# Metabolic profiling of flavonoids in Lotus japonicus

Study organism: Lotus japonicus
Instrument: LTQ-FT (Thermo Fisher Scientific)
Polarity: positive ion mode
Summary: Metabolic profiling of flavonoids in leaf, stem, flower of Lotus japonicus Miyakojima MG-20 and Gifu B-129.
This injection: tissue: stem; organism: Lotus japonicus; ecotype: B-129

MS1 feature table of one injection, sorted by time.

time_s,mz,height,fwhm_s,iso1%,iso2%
2983,675.196,4.4e4,9,34,-
2983,777.127,2.5e4,10,38,-
2983,364.123,2.1e4,7,31,-
2984,693.207,9.5e4,10,35,-
2984,328.234,3.7e4,107,15,-
2984,756.276,3.0e4,10,40,-
2984,730.192,2.6e4,6,49,-
2985,765.138,2.2e4,10,-,-
2986,250.210,5.2e4,10,-,-
2986,261.132,3.0e4,19,-,-
2987,470.359,5.9e4,21,-,-
2988,1031.514,3.0e4,8,64,-
2991,295.268,1.2e5,20,-,-
2991,793.312,3.0e4,13,40,-
2992,272.192,6.6e4,15,-,-
2993,284.208,5.4e4,36,-,-
2994,267.237,3.9e4,16,-,-
2995,1124.691,1.4e5,23,38,10
2995,480.123,6.0e4,10,20,53
2996,770.385,4.2e4,7,41,-
2996,775.340,3.2e4,7,-,-
2996,538.195,2.4e4,11,-,-
2997,1089.591,3.5e4,8,48,-
2997,271.186,2.4e4,7,-,-
2997,484.119,2.3e4,9,-,-
2997,998.509,2.1e4,9,80,-
2998,869.495,2.9e4,6,58,-
2998,887.506,2.5e4,6,58,-
2998,904.532,2.2e4,6,-,-
3002,391.287,5.3e4,10,25,-
3004,640.541,3.9e4,10,33,-
3004,626.525,3.7e4,10,32,-
3004,684.567,3.0e4,12,-,-
3004,698.583,2.8e4,12,39,-
3004,786.637,2.6e4,12,32,-
3004,576.060,2.6e4,5,-,-
3005,335.032,5.4e4,5,-,-
3005,582.500,4.5e4,6,-,-
3005,670.552,4.0e4,9,38,-
3005,728.595,3.8e4,9,41,-
